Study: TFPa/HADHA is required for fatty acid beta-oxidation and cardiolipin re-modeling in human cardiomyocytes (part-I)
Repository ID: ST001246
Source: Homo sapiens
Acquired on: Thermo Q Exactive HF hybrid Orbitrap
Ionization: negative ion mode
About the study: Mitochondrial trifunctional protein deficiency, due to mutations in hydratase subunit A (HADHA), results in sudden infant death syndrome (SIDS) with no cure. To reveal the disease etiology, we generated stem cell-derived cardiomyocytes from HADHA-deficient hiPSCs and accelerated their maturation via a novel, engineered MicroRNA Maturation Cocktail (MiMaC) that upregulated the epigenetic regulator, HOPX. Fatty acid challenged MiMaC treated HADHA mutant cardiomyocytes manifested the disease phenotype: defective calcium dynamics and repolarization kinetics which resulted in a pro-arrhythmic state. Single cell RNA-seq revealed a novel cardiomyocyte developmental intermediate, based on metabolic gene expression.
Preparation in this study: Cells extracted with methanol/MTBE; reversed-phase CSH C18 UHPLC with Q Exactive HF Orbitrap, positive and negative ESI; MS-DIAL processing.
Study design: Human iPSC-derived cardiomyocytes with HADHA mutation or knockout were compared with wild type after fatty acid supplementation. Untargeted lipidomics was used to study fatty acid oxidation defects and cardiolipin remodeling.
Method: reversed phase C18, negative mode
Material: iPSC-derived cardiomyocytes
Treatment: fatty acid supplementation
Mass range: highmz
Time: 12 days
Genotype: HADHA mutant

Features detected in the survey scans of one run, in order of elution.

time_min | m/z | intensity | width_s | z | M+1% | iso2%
4.34 | 1765.0529 | 2.4e4 | 5 | - | - | -
4.34 | 1538.0391 | 1.2e5 | 4 | - | - | -
4.34 | 1542.0673 | 1.1e5 | 5 | 1 | 53 | 25
4.34 | 1524.0869 | 7.9e4 | 2 | 1 | 85 | 36
4.34 | 1546.0372 | 4.2e4 | 3 | - | - | -
4.34 | 1523.0829 | 4.1e4 | 2 | - | - | -
4.34 | 1846.1223 | 3.2e4 | 2 | 1 | 91 | 65
4.34 | 1690.0113 | 3.1e4 | 3 | 1 | 109 | -
4.34 | 1791.0658 | 1.9e4 | 3 | - | - | -
4.34 | 1793.0713 | 1.9e4 | 3 | - | - | -
4.35 | 1769.0803 | 7.0e4 | 3 | - | - | -
4.35 | 1802.1472 | 1.8e4 | 2 | - | - | -
4.35 | 1792.0692 | 2.9e4 | 3 | - | - | -
4.35 | 1737.1333 | 2.3e4 | 2 | 1 | 48 | -
4.35 | 1438.0090 | 2.0e4 | 3 | 1 | 78 | -
4.36 | 1636.0808 | 1.0e5 | 4 | 1 | 106 | -
4.36 | 1571.0338 | 1.3e5 | 3 | 1 | 93 | 52
4.36 | 1715.0195 | 4.3e4 | 3 | 1 | 114 | -
4.36 | 1547.0348 | 3.8e4 | 4 | 1 | 69 | -
4.36 | 1692.0216 | 3.1e4 | 4 | - | - | -
4.37 | 1261.7193 | 1.2e5 | 3 | 1 | 74 | 59
4.37 | 1464.0258 | 4.1e4 | 4 | 1 | 83 | -
4.37 | 1481.9878 | 3.7e4 | 3 | 1 | 93 | 61
4.37 | 1604.0963 | 3.0e4 | 3 | - | - | -
4.37 | 1505.0684 | 2.1e4 | 5 | 1 | 48 | -
4.37 | 1588.0509 | 6.1e4 | 4 | - | - | -
4.37 | 1353.7507 | 4.3e4 | 3 | 1 | 71 | 35
4.37 | 1664.1005 | 3.9e4 | 4 | - | - | -
4.37 | 1307.7448 | 3.9e4 | 3 | 1 | 71 | 31
4.37 | 1593.0099 | 3.3e4 | 3 | 1 | 100 | -
4.37 | 1289.7379 | 3.1e4 | 3 | 1 | 32 | -
4.37 | 1741.1374 | 1.9e4 | 1 | 1 | 116 | -
4.38 | 1582.1313 | 2.3e4 | 2 | 1 | 68 | -
4.38 | 1638.0846 | 7.6e4 | 4 | - | - | -
4.38 | 1554.0809 | 4.5e4 | 4 | 1 | 104 | -
4.38 | 1367.7671 | 3.1e4 | 3 | 1 | 74 | 31
4.38 | 1293.7294 | 2.4e4 | 3 | - | - | -
4.38 | 1620.1096 | 2.3e4 | 2 | - | - | -
4.38 | 1519.0813 | 3.5e4 | 4 | 1 | 56 | -
4.39 | 1257.7843 | 1.2e5 | 3 | 1 | 74 | 32
4.39 | 1596.0447 | 4.9e4 | 7 | - | - | -
4.39 | 1766.0576 | 3.0e4 | 4 | - | - | -
4.39 | 1621.0509 | 1.3e5 | 5 | - | - | -
4.39 | 1743.0627 | 5.9e4 | 2 | - | - | -
4.39 | 1733.0902 | 2.3e4 | 2 | - | - | -
4.40 | 1701.1042 | 1.1e5 | 2 | - | - | -
4.40 | 1715.1203 | 1.1e5 | 3 | 1 | 70 | 37
4.40 | 1877.0903 | 4.6e4 | 2 | - | - | -
4.40 | 1588.1120 | 4.3e4 | 2 | - | - | -
4.40 | 1506.9949 | 3.3e4 | 2 | 1 | 97 | 69
4.41 | 1663.1081 | 5.7e4 | 3 | - | - | -
4.41 | 1871.0729 | 4.6e4 | 2 | - | - | -
4.41 | 1658.0753 | 1.2e5 | 2 | 1 | 91 | -
4.41 | 1772.6509 | 1.1e5 | 3 | 1 | 76 | -
4.41 | 1740.0819 | 5.8e4 | 4 | 1 | 154 | -
4.41 | 1758.0943 | 5.5e4 | 2 | - | - | -
4.41 | 1866.0752 | 5.5e4 | 1 | - | - | -
4.41 | 1756.0997 | 4.2e4 | 4 | - | - | -
4.41 | 1810.0581 | 1.9e4 | 2 | - | - | -
4.42 | 1772.5641 | 9.3e4 | 3 | - | - | -
4.43 | 1522.0322 | 1.3e5 | 3 | - | - | -
4.43 | 1771.6555 | 1.0e5 | 4 | - | - | -
4.43 | 1754.1267 | 5.6e4 | 2 | - | - | -
4.43 | 1768.0742 | 1.4e5 | 3 | 1 | 118 | -
4.46 | 1479.0731 | 1.0e5 | 4 | 1 | 84 | 43
4.46 | 1602.0685 | 6.9e4 | 10 | - | - | -
4.46 | 1603.0514 | 6.5e4 | 4 | - | - | -
4.46 | 1508.1072 | 3.9e4 | 3 | - | - | -
4.46 | 1821.1058 | 3.3e4 | 2 | - | - | -
4.46 | 1824.1338 | 9.1e4 | 2 | 1 | 94 | -
4.46 | 1580.1077 | 4.9e4 | 3 | 1 | 129 | -
4.47 | 1505.0857 | 1.1e5 | 3 | 1 | 77 | 62
4.47 | 1820.1008 | 2.8e4 | 2 | - | - | -
4.48 | 1551.0557 | 1.1e5 | 7 | 1 | 47 | -
4.48 | 1689.1301 | 9.9e4 | 3 | 1 | 47 | -
4.48 | 1490.0400 | 9.6e4 | 5 | 1 | 105 | 46
4.48 | 1553.0820 | 9.5e4 | 3 | 1 | 68 | -
4.48 | 1251.7970 | 7.2e4 | 4 | 1 | 78 | -
4.48 | 1393.9741 | 6.4e4 | 3 | 1 | 89 | -
4.48 | 1501.0575 | 5.6e4 | 3 | 1 | 40 | -
4.48 | 1444.9904 | 5.3e4 | 4 | - | - | -
4.48 | 1477.0493 | 4.9e4 | 3 | 1 | 95 | -
4.48 | 1656.0616 | 4.4e4 | 3 | 1 | 111 | -
4.48 | 1466.0871 | 4.0e4 | 2 | 1 | 107 | -
4.48 | 1739.1453 | 3.4e4 | 2 | - | - | -
4.48 | 1742.0498 | 3.0e4 | 2 | 1 | 114 | -
4.48 | 1464.0176 | 2.9e4 | 3 | - | - | -
4.48 | 1228.7710 | 2.6e4 | 2 | - | - | -
4.48 | 1570.1087 | 2.6e4 | 2 | - | - | -
4.48 | 1346.0014 | 2.4e4 | 2 | - | - | -
4.48 | 1735.0315 | 2.4e4 | 2 | - | - | -
4.48 | 1460.0038 | 2.0e4 | 2 | - | - | -
4.50 | 1527.0654 | 3.8e4 | 4 | 1 | 139 | -
4.50 | 1253.8004 | 2.7e4 | 3 | 1 | 21 | -
4.51 | 1301.0248 | 9.7e4 | 2 | 1 | 87 | 30
4.51 | 1419.9918 | 6.4e4 | 3 | 1 | 82 | 69
4.51 | 1360.9194 | 4.8e4 | 3 | 1 | 76 | 49
4.51 | 1445.9969 | 4.4e4 | 3 | 1 | 62 | -
4.51 | 1525.0358 | 4.4e4 | 7 | - | - | -
4.51 | 1487.0283 | 3.7e4 | 3 | 1 | 96 | 36
4.51 | 1394.0577 | 3.4e4 | 2 | 1 | 73 | 45
4.51 | 1496.2675 | 2.7e4 | 1 | - | - | -
4.51 | 1458.9978 | 2.5e4 | 5 | - | - | -
4.51 | 1679.9792 | 2.1e4 | 3 | - | - | -
4.51 | 1456.9853 | 2.0e4 | 5 | 1 | 83 | -
4.51 | 1728.1205 | 1.9e4 | 5 | - | - | -
4.51 | 1581.0266 | 9.7e4 | 2 | - | - | -
4.51 | 1503.0648 | 8.7e4 | 3 | 1 | 105 | -
4.51 | 1594.0189 | 8.7e4 | 4 | 1 | 121 | -
4.51 | 1607.0457 | 6.2e4 | 2 | - | - | -
4.51 | 1443.9918 | 5.6e4 | 4 | - | - | -
4.51 | 1557.0253 | 5.2e4 | 4 | - | - | -
4.51 | 1666.0176 | 4.0e4 | 4 | 1 | 69 | -
4.51 | 1225.7822 | 4.0e4 | 2 | 1 | 86 | 43
4.51 | 1507.0016 | 2.6e4 | 4 | - | - | -
4.51 | 1703.1074 | 2.4e4 | 5 | - | - | -
4.51 | 1812.2024 | 2.4e4 | 2 | 1 | 73 | 48
4.51 | 1271.8561 | 2.1e4 | 2 | 1 | 100 | 54
4.51 | 1233.7844 | 2.1e4 | 4 | 1 | 69 | -
4.51 | 1465.0235 | 1.8e4 | 3 | - | - | -
4.51 | 1834.1977 | 4.6e4 | 3 | 1 | 94 | 62
4.51 | 1531.0037 | 4.4e4 | 2 | - | - | -
4.51 | 1483.0024 | 4.1e4 | 6 | 1 | 83 | 83
4.51 | 1632.0616 | 3.4e4 | 2 | 1 | 122 | -
4.51 | 1461.0142 | 3.2e4 | 4 | 1 | 111 | -
4.51 | 1860.2117 | 2.5e4 | 3 | - | - | -
4.51 | 1771.1945 | 2.1e4 | 2 | - | - | -
4.51 | 1629.0644 | 1.9e4 | 4 | 1 | 66 | 76
4.51 | 1784.1842 | 1.8e4 | 3 | 1 | 146 | -
4.52 | 1546.0267 | 3.5e4 | 4 | - | - | -
4.53 | 1668.0319 | 4.8e4 | 5 | 1 | 150 | -
4.53 | 1861.2172 | 2.3e4 | 3 | 1 | 81 | 39
4.53 | 1524.0391 | 8.3e4 | 7 | - | - | -
4.53 | 1692.0265 | 4.9e4 | 3 | 1 | 104 | 90
4.53 | 1545.0091 | 1.9e4 | 3 | - | - | -
4.54 | 1283.7998 | 5.5e4 | 4 | 1 | 77 | -
4.54 | 1717.0410 | 2.9e4 | 5 | 1 | 136 | -
4.54 | 1810.1978 | 2.6e4 | 3 | 1 | 102 | -
4.54 | 1708.0029 | 2.0e4 | 3 | 1 | 49 | -
4.54 | 1570.0181 | 8.7e4 | 5 | 1 | 94 | -
4.54 | 1709.1288 | 3.1e4 | 3 | 1 | 104 | 79
4.54 | 1603.0831 | 2.6e4 | 3 | - | - | -
4.54 | 1690.0138 | 2.3e4 | 3 | 1 | 73 | -
4.54 | 1629.0843 | 2.2e4 | 3 | 1 | 75 | 51
4.54 | 1539.1198 | 1.9e4 | 2 | - | - | -
4.54 | 1714.0199 | 1.8e4 | 3 | 1 | 82 | 67
4.55 | 1619.1151 | 1.0e5 | 8 | - | - | -
4.55 | 1578.0755 | 4.8e4 | 3 | 1 | 67 | -
4.55 | 1683.1071 | 4.1e4 | 4 | 1 | 89 | -
4.55 | 1659.1104 | 4.0e4 | 3 | - | - | -
4.55 | 1642.0121 | 3.7e4 | 4 | 1 | 104 | -
4.55 | 1546.0056 | 3.3e4 | 2 | - | - | -
4.55 | 1604.0926 | 3.0e4 | 3 | 1 | 76 | -
4.55 | 1681.1006 | 1.8e4 | 3 | 1 | 108 | -
4.56 | 1644.1233 | 3.6e4 | 4 | - | - | -
4.57 | 1692.1247 | 1.8e4 | 3 | - | - | -
4.57 | 1594.1056 | 1.3e5 | 7 | 1 | 41 | -
4.57 | 1564.0554 | 7.9e4 | 7 | 1 | 80 | -
4.57 | 1580.0927 | 3.6e4 | 4 | - | - | -
4.57 | 1526.0370 | 3.4e4 | 3 | - | - | -
4.57 | 1618.0048 | 2.4e4 | 2 | 1 | 119 | -
4.57 | 1607.0353 | 2.2e4 | 2 | 1 | 53 | -
4.57 | 1531.0842 | 1.9e4 | 3 | 1 | 48 | -
4.57 | 1555.0848 | 5.7e4 | 3 | 1 | 83 | 43
4.57 | 1583.0569 | 2.7e4 | 2 | - | - | -
4.58 | 1545.0886 | 5.2e4 | 3 | 1 | 34 | -
4.58 | 1518.0641 | 9.7e4 | 7 | 1 | 51 | 23
4.58 | 1227.7589 | 3.6e4 | 3 | 1 | 65 | 31
4.58 | 1581.1026 | 2.4e4 | 3 | 1 | 107 | -
4.58 | 1277.8112 | 7.0e4 | 3 | - | - | -
4.58 | 1223.7638 | 4.4e4 | 3 | 1 | 65 | -
4.58 | 1669.1328 | 1.8e4 | 3 | - | - | -
4.58 | 1570.1140 | 4.7e4 | 1 | - | - | -
4.59 | 1465.0783 | 1.3e5 | 1 | 1 | 60 | 39
4.59 | 1464.0763 | 7.5e4 | 1 | - | - | -
4.59 | 1485.0648 | 6.0e4 | 1 | 1 | 75 | -
4.59 | 1558.1040 | 2.3e4 | 2 | - | - | -
4.59 | 1278.8147 | 4.8e4 | 3 | 1 | 45 | -
4.59 | 1537.0881 | 8.9e4 | 2 | - | - | -
4.59 | 1588.1214 | 8.7e4 | 2 | 1 | 91 | -
4.59 | 1559.1001 | 6.4e4 | 2 | 1 | 88 | -
4.59 | 1571.1129 | 3.0e4 | 2 | 1 | 69 | -
4.59 | 1620.1277 | 2.2e4 | 2 | 1 | 68 | -
4.60 | 1567.1486 | 9.1e4 | 6 | 1 | 94 | 49
4.60 | 1529.1309 | 7.4e4 | 2 | - | - | -
4.60 | 1554.1345 | 4.8e4 | 2 | - | - | -
4.60 | 1485.6100 | 4.4e4 | 4 | - | - | -
4.60 | 1573.1173 | 4.1e4 | 2 | 1 | 94 | -
4.60 | 1499.6151 | 2.6e4 | 1 | - | - | -
4.60 | 1501.1154 | 2.3e4 | 2 | 1 | 94 | -
4.60 | 1462.1077 | 2.3e4 | 2 | - | - | -
4.60 | 1475.1126 | 2.0e4 | 2 | - | - | -
4.60 | 1868.9141 | 2.0e4 | 3 | - | - | -
4.60 | 1487.6113 | 1.9e4 | 2 | - | - | -
4.60 | 1496.1030 | 1.8e4 | 2 | 1 | 77 | -
4.60 | 1600.1536 | 5.7e4 | 2 | 1 | 89 | 56
4.60 | 1527.1154 | 4.2e4 | 2 | 1 | 90 | -
4.60 | 1863.3956 | 4.1e4 | 2 | - | - | -
4.60 | 1832.3941 | 3.8e4 | 2 | - | - | -
4.60 | 1522.1107 | 3.5e4 | 2 | 1 | 115 | -
